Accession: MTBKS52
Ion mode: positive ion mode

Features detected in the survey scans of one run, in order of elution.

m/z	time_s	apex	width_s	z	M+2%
615.553	1048	9.0e1	5	-	-
619.435	1048	2.7e1	3	-	-
535.508	1049	8.5e1	5	-	-
687.650	1049	8.3e1	7	-	-
492.453	1049	5.6e1	5	-	-
673.893	1049	6.3e1	9	-	-
760.762	1049	4.3e1	4	-	-
715.729	1049	3.3e1	3	-	-
504.464	1050	5.9e1	5	-	-
529.460	1050	5.4e1	4	-	-
735.735	1050	4.8e1	4	-	-
711.663	1050	3.9e1	5	-	-
786.779	1050	3.1e1	4	-	-
643.587	1050	9.6e1	6	-	-
671.641	1050	7.7e1	5	-	-
511.493	1051	6.7e1	9	-	-
586.535	1051	1.1e2	10	-	-
742.728	1051	6.6e1	4	-	-
509.462	1051	5.9e1	5	-	-
503.414	1051	3.3e1	6	-	-
706.709	1052	9.8e1	7	-	-
667.679	1052	7.3e1	7	-	-
726.717	1052	6.2e1	5	-	-
586.544	1052	1.1e2	5	-	-
698.670	1052	1.0e2	5	-	-
709.665	1052	4.2e1	5	-	-
102.093	1052	3.4e1	4	-	-
479.446	1052	3.1e1	5	-	-
1217.749	1052	2.3e1	6	-	-
494.480	1053	8.1e1	7	-	-
518.473	1053	6.1e1	4	-	-
496.492	1053	1.0e2	4	-	-
535.515	1053	7.9e1	6	-	-
756.754	1053	4.0e1	4	-	-
498.497	1054	7.7e1	5	-	-
738.689	1054	4.6e1	4	-	-
510.495	1055	8.8e1	7	-	-
401.942	1055	5.8e1	5	-	-
144.987	1056	8.1e1	3	-	-
685.668	1056	4.3e1	3	-	-
938.772	1057	6.5e1	6	-	-
675.606	1057	6.4e1	6	-	-
802.805	1058	8.3e1	7	-	-
605.581	1058	1.0e2	6	-	-
668.640	1058	8.0e1	6	-	-
649.621	1059	9.9e1	5	-	-
115.091	1059	8.2e1	5	-	-
1076.785	1059	6.8e1	4	-	-
695.664	1059	5.6e1	4	-	-
482.474	1059	4.2e1	4	-	-
688.666	1060	1.1e2	3	-	-
1450.693	1060	1.0e2	4	-	-
603.571	1060	8.8e1	3	-	-
499.882	1060	2.9e1	4	-	-
940.811	1061	7.2e1	7	-	-
717.661	1061	5.5e1	5	-	-
579.562	1061	1.0e2	4	-	-
877.867	1061	9.6e1	10	-	-
1518.665	1061	8.1e1	4	-	-
1586.636	1061	7.4e1	4	-	-
713.636	1061	4.3e1	6	-	-
1212.729	1061	2.9e1	7	-	-
553.548	1062	9.8e1	5	-	-
510.507	1062	9.2e1	3	-	-
587.528	1062	6.5e1	6	-	-
659.619	1062	8.4e1	6	-	-
705.697	1062	6.7e1	4	-	-
146.983	1062	3.2e1	5	-	-
809.869	1063	7.9e1	2	-	-
730.715	1063	7.5e1	5	-	-
227.958	1063	3.3e1	4	-	-
617.569	1063	9.9e1	4	-	-
643.595	1063	9.4e1	6	-	-
573.501	1063	7.3e1	5	-	-
572.534	1064	9.4e1	8	-	-
563.532	1064	8.5e1	4	-	-
614.579	1065	9.5e1	4	-	-
945.849	1065	9.0e1	2	-	-
144.989	1065	7.4e1	7	-	-
115.089	1065	9.8e1	7	-	-
656.603	1065	9.6e1	3	-	-
654.653	1065	8.4e1	6	-	-
537.518	1065	7.9e1	3	-	-
722.676	1065	5.5e1	5	-	-
631.593	1066	1.0e2	5	-	-
734.771	1066	9.8e1	4	-	-
922.800	1066	4.5e1	5	-	-
713.675	1066	3.9e1	4	-	-
549.521	1066	9.6e1	3	-	-
539.534	1066	8.4e1	4	-	-
1278.702	1066	3.8e1	6	-	-
680.704	1067	1.0e2	5	-	-
532.482	1067	8.0e1	3	-	-
615.557	1067	9.0e1	4	-	-
445.813	1070	5.9e1	2	-	-
302.891	1070	7.3e1	4	-	-
158.010	1071	5.3e1	6	-	-
133.929	1074	9.5e1	4	-	-
170.972	1074	5.4e1	3	-	-
110.526	1074	9.1e1	5	-	-
145.927	1074	2.0e1	3	-	-
109.023	1075	4.4e1	11	-	-
112.958	1075	3.4e1	3	-	-
423.803	1075	2.3e1	7	-	-
136.468	1075	1.9e1	4	-	-
616.716	1076	2.3e1	5	-	-
236.949	1077	1.0e2	3	-	-
246.415	1077	5.1e1	3	-	-
584.716	1077	2.1e1	4	-	-
494.772	1078	2.4e1	3	-	-
696.639	1078	2.3e1	2	-	-
505.779	1078	2.0e1	4	-	-
128.960	1078	7.4e1	5	-	-
232.955	1078	3.5e1	6	-	-
537.715	1078	3.2e1	4	-	-
187.957	1078	2.0e1	3	-	-
131.972	1079	2.2e1	3	-	-
515.260	1079	1.9e1	5	-	-
730.642	1080	2.1e1	3	-	-
310.864	1080	5.7e1	7	-	-
388.809	1080	1.8e1	3	-	-
100.514	1081	2.4e1	6	-	-
654.692	1081	2.2e1	3	-	-
310.846	1081	4.6e1	6	-	-
149.961	1082	5.5e1	5	-	-
143.966	1082	3.6e1	3	-	-
133.980	1082	2.2e1	7	-	-
115.973	1082	1.9e1	4	-	-
140.954	1082	1.6e1	4	-	-
102.019	1082	1.4e1	5	-	-
165.454	1082	8.6e1	15	-	-
112.955	1082	1.5e1	4	-	-
436.310	1082	1.1e1	4	-	-
200.001	1083	2.7e1	3	-	-
490.751	1083	2.4e1	4	-	-
455.789	1083	5.5e1	6	-	-
269.909	1083	2.8e1	4	-	-
117.945	1083	2.6e1	5	-	-
385.836	1084	6.3e1	3	-	-
156.973	1084	4.5e1	4	-	-
131.933	1084	1.9e1	4	-	-
117.935	1084	1.4e1	4	-	-
396.803	1084	1.2e1	4	-	-
139.971	1084	8.3e1	4	-	-
287.893	1084	7.6e1	5	-	-
505.755	1084	1.9e1	3	-	-
155.999	1084	1.7e1	5	-	-
111.975	1085	5.0e1	4	-	-
287.884	1086	6.0e1	7	-	-
136.467	1086	1.3e1	5	-	-
359.344	1086	8.7e0	5	-	-
258.892	1086	8.9e1	3	-	-
100.510	1086	3.2e1	9	-	-
115.967	1086	2.2e1	8	-	-
133.976	1086	1.9e1	4	-	-
142.972	1087	7.3e1	5	-	-
156.967	1087	2.7e1	3	-	-
111.971	1087	4.2e1	5	-	-
143.964	1088	5.4e1	10	-	-
110.523	1088	3.2e1	5	-	-
249.890	1088	2.1e1	5	-	-
338.852	1089	8.9e1	9	-	-
310.851	1089	6.1e1	3	-	-
140.953	1089	1.1e1	5	-	-
154.991	1090	1.0e2	5	-	-
101.050	1090	8.1e0	5	-	-
145.928	1090	1.8e1	4	-	-
139.021	1090	1.4e1	4	-	-
147.968	1091	4.1e1	3	-	-
483.760	1091	1.2e1	4	-	-
190.974	1091	9.7e0	3	-	-
249.381	1091	8.1e0	4	-	-
469.784	1091	5.1e0	3	-	-
128.958	1091	4.6e1	5	-	-
453.765	1091	1.7e1	6	-	-
165.952	1091	1.2e1	5	-	-
256.893	1091	9.4e0	4	-	-
415.735	1091	8.8e0	4	-	-
210.930	1092	4.9e1	4	-	-
149.959	1092	4.2e1	4	-	-
114.973	1092	3.4e1	6	-	-
100.509	1092	2.0e1	3	-	-
225.902	1092	1.9e1	4	-	-
131.966	1092	1.8e1	5	-	-
195.915	1092	1.0e1	5	-	-
338.851	1093	6.8e1	4	-	-
414.757	1093	3.4e1	4	-	-
336.902	1093	1.7e1	5	-	-
145.948	1094	3.8e1	5	-	-
350.859	1094	9.7e0	4	-	-
186.963	1095	1.0e2	15	-	-
126.973	1095	1.2e1	4	-	-
293.844	1095	1.3e1	3	-	-
144.932	1096	9.1e0	4	-	-
139.971	1097	6.7e1	14	-	-
165.451	1097	3.6e1	4	-	-
418.817	1097	5.1e0	6	-	-
166.451	1098	1.6e1	5	-	-
340.851	1098	1.1e1	5	-	-
155.984	1098	9.1e0	3	-	-
210.924	1099	3.7e1	5	-	-
149.958	1099	2.7e1	4	-	-
159.976	1100	5.1e1	5	-	-
258.879	1100	4.6e1	5	-	-
115.979	1100	1.1e1	3	-	-
160.976	1100	5.6e0	4	-	-
491.717	1100	4.1e0	4	-	-
143.965	1100	5.5e1	4	-	-
381.820	1100	6.1e0	3	-	-
412.732	1100	4.1e0	4	-	-
305.898	1101	8.1e0	4	-	-
193.927	1101	8.5e1	5	-	-
380.823	1101	7.1e0	2	-	-
173.959	1101	5.1e0	6	-	-
185.975	1102	1.5e1	4	-	-
141.009	1103	1.1e1	3	-	-
262.893	1104	8.1e0	4	-	-
102.098	1105	4.1e0	6	-	-
117.935	1106	2.1e1	6	-	-
171.999	1106	1.8e1	8	-	-
144.937	1106	8.1e0	3	-	-
102.012	1106	4.6e0	3	-	-
107.972	1106	4.1e0	3	-	-
125.976	1107	6.1e0	3	-	-
136.945	1107	5.1e0	5	-	-
386.805	1108	4.7e0	5	-	-
128.958	1108	3.2e1	4	-	-
111.025	1109	3.5e1	2	-	-
143.965	1109	5.1e1	5	-	-
414.771	1109	1.3e1	5	-	-
304.878	1109	1.3e1	5	-	-
490.720	1109	5.1e0	4	-	-
143.963	1110	5.8e1	14	-	-
110.029	1110	8.1e0	5	-	-
111.030	1111	2.8e1	3	-	-
139.031	1111	1.9e1	7	-	-
339.869	1111	1.3e1	4	-	-
193.926	1111	6.7e1	12	-	-
144.940	1111	1.0e1	3	-	-
257.846	1111	3.0e0	4	-	-
142.967	1112	5.9e1	8	-	-
182.987	1112	6.7e1	5	-	-
159.972	1113	3.5e1	7	-	-
111.987	1114	7.1e0	6	-	-
140.999	1115	1.7e1	7	-	-
171.999	1115	8.7e0	5	-	-
234.945	1116	3.2e1	6	-	-
146.940	1116	2.5e1	6	-	-
186.961	1116	7.7e1	5	-	-
117.933	1116	2.3e1	5	-	-
140.957	1116	1.0e1	8	-	-
135.950	1117	3.6e1	8	-	-
187.918	1117	5.1e0	5	-	-
455.773	1118	8.1e0	4	-	-
144.991	1118	7.1e0	5	-	-
102.022	1118	6.1e0	4	-	-
158.007	1118	1.4e1	4	-	-
130.007	1119	1.2e1	3	-	-
157.992	1120	1.0e1	6	-	-
142.964	1120	5.1e1	8	-	-
154.981	1121	2.3e1	4	-	-
117.940	1122	2.6e1	3	-	-
156.968	1122	1.8e1	4	-	-
408.795	1122	1.1e1	4	-	-
130.970	1123	7.1e1	10	-	-
102.090	1123	5.1e0	8	-	-
143.964	1124	5.0e1	6	-	-
139.018	1125	7.6e0	3	-	-
157.027	1125	7.1e0	8	-	-
118.947	1125	7.5e1	15	-	-
114.978	1125	1.5e1	7	-	-
139.024	1126	1.9e1	5	-	-
107.947	1126	1.1e1	5	-	-
107.967	1126	1.0e1	4	-	-
140.956	1126	1.0e1	5	-	-
151.945	1127	5.1e0	4	-	-
171.146	1127	5.1e0	3	-	-
100.931	1128	1.2e1	4	-	-
101.974	1128	8.1e0	2	-	-
210.921	1128	1.6e1	5	-	-
117.939	1129	2.5e1	6	-	-
165.081	1129	5.1e0	4	-	-
338.846	1130	2.5e1	4	-	-
153.950	1130	9.1e0	4	-	-
183.965	1130	4.1e0	3	-	-
118.949	1131	7.3e1	3	-	-
149.945	1131	7.1e0	5	-	-
157.033	1131	1.2e1	3	-	-
422.816	1131	3.0e0	4	-	-
130.973	1132	7.3e1	8	-	-
107.952	1132	2.3e1	6	-	-
129.038	1132	8.1e0	3	-	-
156.962	1133	1.0e1	3	-	-
261.887	1133	6.1e0	3	-	-
149.953	1133	1.3e1	3	-	-
135.948	1134	3.8e1	3	-	-
201.007	1134	9.2e0	5	-	-
208.942	1134	4.1e0	4	-	-
112.968	1134	5.1e0	5	-	-
238.925	1135	9.1e0	5	-	-
234.949	1135	2.5e1	4	-	-
262.855	1135	6.1e0	7	-	-
115.943	1135	3.0e0	4	-	-
131.931	1136	6.1e0	5	-	-
130.974	1136	4.3e1	7	-	-
116.972	1136	2.0e0	4	-	-
101.052	1137	1.0e1	5	-	-
106.992	1137	7.6e0	3	-	-
107.073	1137	3.0e0	4	-	-
163.945	1138	2.2e1	5	-	-
135.950	1138	5.3e1	4	-	-
186.960	1139	5.3e1	4	-	-
182.986	1139	4.1e1	9	-	-
159.980	1140	1.8e1	4	-	-
476.789	1140	2.0e0	4	-	-
107.948	1140	1.6e1	3	-	-
507.788	1141	5.1e0	3	-	-
223.062	1141	3.0e0	5	-	-
241.894	1141	1.2e1	4	-	-
201.001	1141	3.0e0	5	-	-
117.937	1142	2.8e1	4	-	-
179.074	1142	7.1e0	4	-	-
139.973	1142	2.7e1	5	-	-
111.032	1142	2.2e1	19	-	-
137.070	1142	7.1e0	5	-	-
156.975	1143	1.2e1	5	-	-
339.873	1143	5.1e0	3	-	-
118.948	1143	6.0e1	3	-	-
107.957	1143	1.8e1	3	-	-
163.938	1144	2.1e1	7	-	-
106.994	1144	6.1e0	4	-	-
153.946	1144	6.1e0	5	-	-
313.896	1144	3.0e0	4	-	-
297.893	1144	2.0e0	5	-	-
156.966	1144	1.0e1	6	-	-
100.930	1144	9.4e0	4	-	-
119.937	1145	3.0e0	6	-	-
158.902	1146	4.1e0	3	-	-
346.878	1146	3.0e0	5	-	-
102.093	1147	5.1e0	4	-	-
118.945	1147	7.4e1	6	-	-
117.939	1147	3.3e1	4	-	-
186.966	1148	5.7e1	8	-	-
276.901	1148	7.1e0	3	-	-
147.070	1148	3.0e0	4	-	-
213.918	1148	6.1e0	5	-	-
135.950	1149	6.2e1	5	-	-
128.966	1149	2.8e1	3	-	-
140.959	1149	8.1e0	4	-	-
101.044	1150	1.3e1	5	-	-
188.931	1150	6.1e0	4	-	-
385.769	1150	3.0e0	3	-	-
193.926	1150	2.3e1	3	-	-
102.019	1150	6.1e0	5	-	-
144.932	1150	3.0e0	4	-	-
338.830	1151	1.7e1	5	-	-
100.937	1151	1.1e1	8	-	-
128.024	1151	3.0e0	5	-	-
488.779	1151	2.0e0	4	-	-
139.971	1152	2.4e1	6	-	-
236.970	1152	8.1e0	5	-	-
149.968	1152	1.8e1	3	-	-
189.003	1152	4.1e0	5	-	-
600.273	1152	2.0e0	4	-	-
153.960	1153	5.1e0	3	-	-
135.952	1153	6.0e1	6	-	-
132.992	1153	2.0e0	5	-	-
113.972	1154	3.2e1	5	-	-
130.975	1155	5.7e1	5	-	-
163.944	1155	2.5e1	3	-	-
117.940	1155	3.0e1	6	-	-
134.980	1155	4.1e0	4	-	-
118.946	1156	6.4e1	5	-	-
146.943	1156	2.1e1	3	-	-
141.889	1156	4.1e0	4	-	-
140.964	1157	4.1e0	5	-	-
141.014	1157	7.7e0	4	-	-
102.017	1157	5.1e0	3	-	-
519.729	1157	3.0e0	2	-	-
139.963	1158	1.8e1	4	-	-
114.972	1158	1.1e1	4	-	-
125.984	1158	5.1e0	2	-	-
107.954	1158	3.0e1	4	-	-
238.949	1158	7.8e0	4	-	-
142.961	1159	2.5e1	8	-	-
107.967	1159	1.4e1	6	-	-
143.965	1159	4.1e1	3	-	-
163.951	1159	2.9e1	4	-	-
147.049	1159	6.1e0	4	-	-
151.092	1160	3.0e0	5	-	-
165.940	1160	3.0e0	4	-	-
611.684	1160	4.1e0	3	-	-
105.965	1160	4.1e0	6	-	-
107.069	1161	2.0e0	5	-	-
107.945	1161	9.2e0	5	-	-
128.044	1161	4.1e0	4	-	-
111.025	1162	1.2e1	3	-	-
500.799	1162	2.0e0	5	-	-
103.952	1162	2.0e0	4	-	-
184.990	1163	2.1e1	4	-	-
313.061	1163	6.1e0	4	-	-
282.230	1163	3.0e0	4	-	-
145.961	1164	2.3e1	6	-	-
102.094	1164	7.1e0	5	-	-
155.981	1164	3.0e0	3	-	-
456.799	1164	3.0e0	4	-	-
429.781	1164	2.0e0	7	-	-
101.050	1166	8.9e0	5	-	-
315.849	1166	3.0e0	4	-	-
111.028	1166	1.4e1	4	-	-
